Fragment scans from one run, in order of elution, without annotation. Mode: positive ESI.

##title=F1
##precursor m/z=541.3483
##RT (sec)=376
mass/charge  int
89.057  4
124.081  3
133.081  9
155.074  2
163.007  2
177.111  5
178.116  2
243.149  4
251.111  2
265.161  3
271.267  3
298.674  2
325.870  2
342.191  2
469.349  3
509.354  2
530.353  3
538.339  7
538.839  6
539.351  3
539.815  2
541.347  100
//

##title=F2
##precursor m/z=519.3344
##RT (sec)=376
mass/charge  int
85.102  3
89.060  6
117.090  2
133.083  6
177.110  5
199.114  2
201.126  2
210.122  2
221.138  3
232.125  2
250.220  2
266.174  2
365.315  2
374.954  2
513.293  2
516.316  2
516.656  2
516.842  3
517.298  2
517.342  4
517.378  5
519.331  100
//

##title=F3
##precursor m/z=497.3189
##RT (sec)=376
mass/charge  int
89.059  8
93.069  4
102.067  4
111.068  4
117.089  3
133.085  8
155.093  4
177.111  19
184.068  4
192.888  3
210.115  5
221.133  3
241.136  4
298.168  4
316.300  4
393.175  5
416.157  3
459.297  4
483.791  4
486.842  5
494.812  13
497.319  100
//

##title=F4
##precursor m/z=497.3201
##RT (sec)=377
mass/charge  int
86.059  3
89.059  4
133.081  4
135.119  2
144.075  2
165.107  2
168.106  3
177.109  5
199.117  3
200.125  3
221.136  3
265.165  2
276.157  3
282.268  3
292.064  2
315.297  3
347.136  3
361.215  3
476.277  4
494.811  6
495.281  2
497.320  100
//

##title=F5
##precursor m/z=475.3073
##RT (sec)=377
mass/charge  int
85.097  4
85.111  5
87.045  5
89.057  9
111.071  4
155.096  7
161.067  4
175.103  6
177.113  10
183.079  5
221.135  7
243.146  4
296.695  4
329.282  4
334.245  4
350.183  4
385.262  4
449.200  5
472.295  12
472.794  6
473.355  11
475.307  100
//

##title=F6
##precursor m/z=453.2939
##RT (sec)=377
mass/charge  int
80.055  9
85.099  8
93.074  5
111.073  5
127.148  4
129.002  4
133.089  7
141.072  4
147.079  4
199.125  4
205.093  3
224.159  4
227.236  3
250.143  3
263.076  4
265.099  4
393.294  5
394.325  4
430.268  4
450.285  3
451.777  5
453.295  100
//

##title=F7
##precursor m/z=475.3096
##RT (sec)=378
mass/charge  int
85.099  4
89.059  14
133.087  6
146.090  4
177.113  7
204.116  3
221.138  4
251.076  4
277.142  3
320.181  5
373.214  4
373.720  6
374.217  4
375.198  5
393.191  6
395.206  3
419.212  4
438.130  3
454.256  4
472.796  10
473.348  6
475.305  100
//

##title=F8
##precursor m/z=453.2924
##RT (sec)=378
mass/charge  int
85.100  4
89.058  10
133.083  13
144.071  4
155.098  8
165.010  4
177.112  4
188.104  5
203.054  5
211.063  4
219.121  4
272.697  4
273.188  4
295.195  4
306.171  5
349.132  4
362.716  4
369.330  4
414.056  4
434.227  4
450.786  13
453.295  100
//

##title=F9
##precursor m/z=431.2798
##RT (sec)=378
mass/charge  int
80.055  7
85.102  6
99.108  5
131.072  9
133.088  8
146.092  5
152.022  5
215.056  7
230.929  6
283.166  5
283.276  5
328.059  8
340.220  8
386.133  5
392.270  5
406.752  7
419.173  7
425.732  5
428.269  5
429.174  7
429.319  17
431.278  100
//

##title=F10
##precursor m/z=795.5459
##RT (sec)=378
mass/charge  int
181.057  2
189.084  2
310.187  2
353.194  2
368.272  3
376.995  2
410.010  2
441.263  2
482.951  2
511.101  2
517.335  2
566.761  3
582.652  2
738.521  2
751.267  3
752.081  3
752.360  2
792.428  3
792.549  3
793.215  2
793.547  2
795.541  100
//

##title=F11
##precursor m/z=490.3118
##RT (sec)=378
mass/charge  int
80.053  2
85.062  2
89.058  4
131.077  2
133.084  11
155.096  4
177.111  3
239.155  2
257.248  3
279.208  3
292.222  2
360.241  2
395.223  4
440.525  2
470.243  2
479.949  2
487.306  4
487.363  21
487.801  4
488.302  5
488.364  18
490.313  100
//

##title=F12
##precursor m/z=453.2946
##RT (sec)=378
mass/charge  int
85.098  3
89.061  16
124.083  3
127.028  3
133.086  16
144.075  5
155.099  4
166.089  4
177.111  8
214.082  3
228.105  4
265.171  4
367.322  4
373.230  4
393.295  3
396.290  4
405.377  4
413.179  4
450.283  15
450.791  7
451.301  3
453.295  100
//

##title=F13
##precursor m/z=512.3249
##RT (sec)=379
mass/charge  int
85.102  5
87.045  6
89.063  7
99.045  5
132.981  4
133.085  7
145.017  7
155.099  6
177.115  12
199.123  5
221.125  5
227.110  6
233.072  11
259.110  6
311.201  4
327.189  4
355.242  4
376.880  4
407.169  4
509.369  5
509.856  5
512.324  100
//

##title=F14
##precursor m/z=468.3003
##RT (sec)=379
mass/charge  int
89.061  8
133.085  12
157.099  4
166.091  3
169.199  4
188.104  5
199.127  4
220.132  3
234.874  3
273.117  3
320.202  4
375.185  5
384.741  3
393.199  4
403.270  3
454.326  3
460.262  4
465.292  11
465.404  5
465.789  4
466.300  3
468.299  100
//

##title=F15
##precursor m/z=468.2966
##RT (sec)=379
mass/charge  int
89.058  8
133.083  4
166.090  1
168.104  2
177.115  4
186.124  2
211.068  2
221.137  2
283.175  3
312.036  1
373.212  3
393.196  2
403.054  1
435.195  1
451.359  2
457.308  2
465.289  7
465.430  3
465.792  4
466.296  2
466.423  3
468.299  100
//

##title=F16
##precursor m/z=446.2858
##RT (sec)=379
mass/charge  int
85.099  2
87.044  2
89.053  4
107.952  2
133.084  7
163.024  3
169.191  3
175.095  2
199.128  2
234.002  2
243.149  5
251.067  3
260.092  2
302.862  2
393.125  2
403.172  2
415.219  4
443.292  2
443.331  13
443.776  6
444.331  6
446.285  100
//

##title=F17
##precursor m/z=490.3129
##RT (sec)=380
mass/charge  int
133.084  3
144.077  3
177.110  3
189.971  3
199.124  2
210.117  3
213.219  4
253.076  3
254.143  3
282.296  2
384.225  3
418.237  3
424.035  3
447.170  3
465.257  2
469.271  3
476.932  3
487.299  4
487.359  34
487.779  3
488.359  18
490.311  100
//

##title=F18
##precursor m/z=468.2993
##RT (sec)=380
mass/charge  int
89.061  8
147.116  2
157.094  5
166.091  3
177.114  7
213.143  2
214.144  2
219.174  2
229.092  2
239.152  3
286.168  2
298.171  3
316.218  2
351.699  2
442.966  2
448.309  3
451.368  3
455.180  3
465.417  6
465.796  6
466.433  2
468.298  100
//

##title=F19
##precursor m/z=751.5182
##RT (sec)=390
mass/charge  int
751.518  100
751.602  2
//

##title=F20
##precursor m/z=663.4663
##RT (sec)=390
mass/charge  int
390.312  1
663.466  100
//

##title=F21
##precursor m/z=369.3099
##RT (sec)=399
mass/charge  int
88.074  12
89.058  3
106.084  65
107.089  4
113.074  6
114.055  25
131.079  100
132.078  10
149.128  4
153.025  4
213.780  3
276.066  6
283.261  4
309.012  4
310.305  3
318.204  6
330.194  4
330.216  4
349.259  4
352.373  4
367.286  3
369.314  56
//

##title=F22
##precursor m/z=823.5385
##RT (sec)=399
mass/charge  int
115.076  9
150.101  8
163.116  14
199.123  9
206.065  8
207.100  8
270.325  9
288.939  7
355.266  7
363.162  7
370.330  7
405.035  13
501.318  7
549.264  8
562.364  7
604.752  8
636.403  8
644.013  8
769.453  8
791.337  7
821.713  9
823.531  100
//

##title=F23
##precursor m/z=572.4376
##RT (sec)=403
mass/charge  int
149.063  7
238.161  6
355.276  8
379.304  8
385.719  7
388.284  100
388.795  25
388.881  6
389.306  6
389.776  6
390.417  6
397.289  6
407.264  10
408.821  6
425.262  12
517.241  6
522.779  6
553.432  10
569.379  7
570.357  12
570.469  17
570.885  10
//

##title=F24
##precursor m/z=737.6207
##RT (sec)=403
mass/charge  int
113.066  5
114.050  17
131.080  52
172.095  3
219.095  3
355.285  3
369.310  100
370.052  4
370.316  24
370.361  3
371.315  4
388.783  3
391.295  21
392.291  4
428.267  5
472.065  3
572.432  2
692.578  3
734.458  5
734.688  3
735.496  20
737.630  3
//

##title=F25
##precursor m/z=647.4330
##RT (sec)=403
mass/charge  int
111.081  6
121.109  8
149.133  7
205.119  7
248.066  7
270.316  13
271.324  6
285.148  8
329.962  5
390.125  5
391.294  7
392.299  11
445.359  7
456.258  8
461.276  6
473.180  7
511.814  6
553.301  7
594.992  7
601.398  6
645.927  7
647.436  100
//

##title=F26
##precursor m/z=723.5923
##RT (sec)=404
mass/charge  int
133.070  2
217.191  2
272.899  2
295.196  3
342.782  2
352.232  3
353.347  4
354.357  3
355.282  100
356.284  28
391.295  13
392.282  2
407.227  3
407.252  2
407.290  3
573.356  2
658.414  3
679.322  3
679.427  4
679.982  2
687.567  3
721.517  12
//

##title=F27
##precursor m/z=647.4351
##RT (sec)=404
mass/charge  int
117.090  5
145.022  5
200.986  5
249.046  6
250.954  7
270.309  9
278.893  5
289.703  7
341.730  6
391.302  10
397.219  9
407.253  8
448.360  6
456.762  6
457.185  5
481.549  6
483.274  5
571.378  5
603.324  5
644.009  9
644.374  6
647.436  100
//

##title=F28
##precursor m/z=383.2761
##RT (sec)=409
mass/charge  int
102.052  5
116.914  4
130.097  4
165.052  6
170.995  4
215.018  7
239.032  8
243.043  6
243.932  6
263.108  6
263.164  5
289.023  5
295.135  6
303.186  4
305.120  4
319.976  4
346.913  5
361.016  5
361.042  4
381.431  7
383.278  100
//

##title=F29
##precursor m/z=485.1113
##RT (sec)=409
mass/charge  int
135.118  20
151.109  21
158.120  32
181.153  16
217.105  22
225.060  14
226.983  20
227.183  14
232.127  20
272.258  16
285.082  19
421.819  15
439.331  14
442.855  18
465.369  37
466.348  14
482.285  22
482.441  14
482.817  96
483.318  38
483.378  51
485.115  100
//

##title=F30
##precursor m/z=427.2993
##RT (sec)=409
mass/charge  int
86.059  3
98.982  2
172.996  3
173.119  3
201.158  5
271.181  3
277.146  4
282.278  6
313.180  3
323.153  3
366.175  3
371.157  3
373.238  4
382.336  2
382.742  3
412.364  2
425.260  2
425.381  10
427.303  100
//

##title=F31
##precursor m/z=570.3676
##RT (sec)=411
mass/charge  int
89.058  10
144.076  8
219.026  8
221.133  11
222.866  8
261.065  9
265.162  10
277.102  10
357.109  10
371.221  8
443.021  9
473.171  8
511.338  8
516.777  8
525.373  10
527.691  8
528.947  12
531.360  9
554.401  10
567.362  8
567.839  11
570.368  100
//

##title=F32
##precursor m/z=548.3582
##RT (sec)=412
mass/charge  int
133.101  7
172.005  5
188.100  8
203.184  6
205.941  5
217.041  6
226.977  9
243.148  6
252.099  5
254.144  9
336.968  5
394.345  5
406.890  6
412.970  5
450.934  5
519.334  7
538.376  5
545.406  16
545.854  6
546.355  7
546.397  5
548.352  100
//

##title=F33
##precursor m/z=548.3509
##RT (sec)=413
mass/charge  int
83.085  5
97.102  7
133.122  7
145.099  5
155.074  4
189.029  5
193.959  5
210.113  8
252.122  5
308.238  7
333.154  5
359.767  7
507.459  8
507.524  5
513.099  5
527.662  6
537.877  10
545.348  9
545.391  12
545.420  12
546.393  6
548.355  100
//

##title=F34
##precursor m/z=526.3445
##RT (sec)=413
mass/charge  int
87.038  5
149.099  8
160.111  8
185.126  5
188.102  7
228.129  5
254.137  7
272.970  6
276.966  8
300.256  6
311.314  7
317.219  8
341.210  5
417.232  8
441.125  8
441.322  6
509.422  8
515.872  14
520.827  7
524.428  7
524.659  7
526.340  100
//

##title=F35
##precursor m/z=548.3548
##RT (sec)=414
mass/charge  int
89.059  8
91.073  9
133.081  17
166.092  10
166.119  7
188.100  10
188.917  8
215.133  7
240.183  8
286.218  9
358.088  10
440.249  8
468.339  8
505.291  7
506.866  8
509.044  9
545.365  20
545.415  25
545.852  17
546.347  10
546.412  15
548.359  100
//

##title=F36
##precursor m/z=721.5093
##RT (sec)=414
mass/charge  int
120.047  6
151.008  6
207.058  4
222.119  4
230.030  5
236.108  4
306.186  5
352.904  4
377.063  4
395.251  4
419.260  6
474.102  4
511.291  4
569.006  4
623.068  4
644.012  4
644.226  4
675.399  4
719.434  6
719.505  8
721.512  100
//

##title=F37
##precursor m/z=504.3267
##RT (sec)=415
mass/charge  int
89.060  6
124.078  4
133.083  3
155.098  6
188.106  4
221.141  2
232.124  3
233.152  4
265.160  3
352.256  4
380.874  4
395.225  6
446.307  4
452.115  3
456.889  3
479.290  4
484.113  4
501.325  11
501.372  12
502.316  4
502.376  11
504.327  100
//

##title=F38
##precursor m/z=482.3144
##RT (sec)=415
mass/charge  int
89.059  4
133.084  8
142.087  4
155.177  3
175.861  3
177.008  3
193.053  3
200.117  3
211.117  4
221.137  6
251.078  3
325.271  3
368.165  3
395.375  3
417.157  3
459.994  4
478.193  3
479.304  9
479.814  8
480.260  3
480.304  3
482.313  100
//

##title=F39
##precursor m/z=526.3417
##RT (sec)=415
mass/charge  int
80.946  6
89.054  10
113.079  7
114.132  4
121.100  4
133.085  10
168.106  7
199.114  4
209.095  4
214.148  4
264.131  6
273.096  4
285.162  7
367.309  4
383.260  6
387.826  4
395.222  8
424.246  9
437.345  4
506.787  4
524.340  5
526.342  100
//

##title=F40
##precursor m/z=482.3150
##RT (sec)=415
mass/charge  int
85.106  3
89.060  5
111.112  2
124.080  3
128.110  2
133.084  6
144.077  3
177.115  4
188.104  3
197.227  3
221.138  3
232.132  2
242.139  2
316.703  2
373.205  2
377.229  2
449.308  2
451.320  2
479.306  3
479.809  4
479.840  4
482.313  100
//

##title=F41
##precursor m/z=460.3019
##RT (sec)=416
mass/charge  int
83.091  4
89.060  3
99.118  3
109.063  6
133.088  7
153.089  3
155.097  5
199.235  4
207.173  3
221.130  4
239.088  3
242.183  4
255.120  3
330.190  6
422.167  3
423.351  5
443.353  6
449.304  4
457.282  5
457.346  8
457.816  7
460.301  100
//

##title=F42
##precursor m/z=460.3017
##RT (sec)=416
mass/charge  int
89.058  3
117.088  1
133.085  4
141.159  1
146.093  1
155.102  1
163.142  1
188.120  1
199.127  2
210.121  2
221.142  1
289.137  1
351.198  1
417.064  1
438.181  1
443.348  1
457.282  2
457.351  4
457.795  1
457.827  1
458.304  3
460.301  100
//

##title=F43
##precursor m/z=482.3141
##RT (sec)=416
mass/charge  int
85.100  2
102.066  3
121.095  3
135.097  3
141.054  2
173.136  3
177.107  2
177.121  2
221.137  3
233.072  4
251.085  3
254.140  2
365.246  2
373.209  2
384.244  2
397.238  2
419.185  4
427.334  3
442.027  3
479.798  3
479.849  2
482.314  100
//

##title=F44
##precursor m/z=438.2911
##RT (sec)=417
mass/charge  int
85.099  5
123.118  2
124.084  2
133.087  7
135.013  3
177.111  10
191.152  3
203.176  3
204.178  2
205.198  2
221.137  4
225.045  2
242.928  3
260.960  3
265.159  4
287.180  2
325.113  3
376.144  2
377.139  2
393.356  2
435.376  2
438.290  100
//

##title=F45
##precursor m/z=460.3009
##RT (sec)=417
mass/charge  int
80.051  1
87.043  1
89.058  3
128.062  1
134.090  2
144.088  2
153.092  1
166.087  2
169.106  1
177.112  5
188.105  3
222.137  1
243.151  2
268.871  1
335.198  1
449.317  1
449.807  1
457.299  3
457.354  3
457.797  4
458.353  1
460.300  100
//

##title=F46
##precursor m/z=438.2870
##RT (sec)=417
mass/charge  int
89.061  4
102.067  5
114.150  3
133.087  5
135.114  2
144.075  2
155.097  6
163.025  2
177.115  4
179.106  2
189.166  3
191.180  3
199.130  2
202.765  3
203.177  3
218.097  2
233.054  2
250.191  2
319.240  2
321.108  2
415.966  3
438.288  100
//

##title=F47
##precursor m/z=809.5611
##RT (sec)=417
mass/charge  int
178.099  1
215.087  1
347.997  1
357.180  1
371.825  1
437.211  1
448.347  1
503.569  1
507.392  1
535.657  1
537.348  1
635.028  1
644.292  1
645.871  1
673.478  1
717.264  1
747.481  1
805.540  1
805.607  1
806.601  1
807.408  1
809.563  100
//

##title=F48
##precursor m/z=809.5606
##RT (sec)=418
mass/charge  int
805.605  2
809.561  100
//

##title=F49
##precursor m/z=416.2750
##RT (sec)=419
mass/charge  int
86.068  7
89.059  12
102.069  7
155.096  7
163.146  12
173.095  5
191.148  5
221.137  12
226.061  4
240.087  5
310.312  15
311.309  7
331.212  5
331.238  5
333.222  5
335.215  5
355.229  8
359.183  5
369.321  5
413.768  8
414.374  9
416.274  100
//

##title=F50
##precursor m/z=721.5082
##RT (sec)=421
mass/charge  int
721.508  100
//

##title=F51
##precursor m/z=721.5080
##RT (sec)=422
mass/charge  int
721.509  100
//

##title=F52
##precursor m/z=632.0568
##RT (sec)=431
mass/charge  int
107.066  15
133.101  15
177.109  22
192.058  17
210.116  22
243.145  26
258.147  18
279.197  14
298.163  17
300.224  33
323.849  21
331.742  17
332.184  15
340.230  13
367.137  15
410.271  14
628.911  13
629.395  18
629.669  12
630.046  17
630.411  36
632.058  100
//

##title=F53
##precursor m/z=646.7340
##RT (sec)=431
mass/charge  int
80.946  11
133.085  25
144.076  16
146.095  12
184.071  9
285.123  11
289.156  10
346.986  14
350.142  10
352.050  11
416.175  9
421.003  10
444.055  9
482.240  9
494.326  11
549.980  10
598.207  13
627.644  15
643.443  22
643.994  36
645.090  9
646.726  100
//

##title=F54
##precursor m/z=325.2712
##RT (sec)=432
mass/charge  int
127.113  5
128.948  5
161.156  6
181.062  6
223.137  6
237.090  6
240.103  7
295.117  6
323.017  7
323.256  5
325.268  100
//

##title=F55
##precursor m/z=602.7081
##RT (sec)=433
mass/charge  int
89.060  5
99.115  5
102.066  7
121.104  5
147.038  7
166.085  10
175.092  7
190.120  7
244.047  5
279.823  5
339.915  6
358.342  6
377.220  4
378.233  9
515.353  5
584.476  5
588.036  6
596.044  4
600.096  5
600.429  7
601.039  19
602.707  100
//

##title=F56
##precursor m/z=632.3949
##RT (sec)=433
mass/charge  int
101.069  7
119.085  6
120.970  6
123.033  7
123.080  6
161.080  7
166.089  9
177.084  6
331.216  6
397.284  8
407.327  9
419.216  6
529.399  9
530.172  15
593.680  6
600.339  7
618.482  7
624.339  9
628.913  13
630.404  21
630.741  10
632.391  100
//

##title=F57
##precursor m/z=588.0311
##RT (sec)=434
mass/charge  int
89.060  8
124.082  3
133.085  7
166.090  3
188.095  3
195.122  4
199.118  3
245.142  4
265.143  3
383.930  4
515.780  3
531.320  4
558.023  4
569.673  4
580.721  4
581.038  4
584.879  5
585.393  5
586.051  5
586.371  8
586.428  4
588.032  100
//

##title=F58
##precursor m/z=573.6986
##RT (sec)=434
mass/charge  int
107.073  8
124.077  8
127.141  10
177.105  8
181.027  8
183.060  10
188.098  20
199.125  10
241.134  8
265.138  7
365.694  12
377.218  9
421.240  12
474.570  8
486.973  8
549.258  14
556.286  9
563.309  9
571.346  8
571.676  10
571.774  7
573.695  100
//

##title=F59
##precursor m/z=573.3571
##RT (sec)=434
mass/charge  int
85.098  4
89.056  5
119.088  5
133.083  7
166.090  7
167.092  3
177.099  4
188.104  3
232.130  4
242.133  3
254.141  4
301.834  6
432.320  3
504.481  5
522.291  5
537.018  4
555.323  4
564.331  4
566.369  4
570.403  6
571.354  11
573.359  100
//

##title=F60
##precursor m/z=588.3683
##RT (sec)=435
mass/charge  int
87.041  10
89.060  10
177.108  8
210.114  6
226.974  6
254.142  6
279.200  6
300.233  7
302.172  6
311.266  6
322.241  15
330.209  6
342.203  6
367.264  7
476.252  6
576.335  9
580.696  6
581.365  7
585.416  8
585.889  6
586.395  8
588.365  100
//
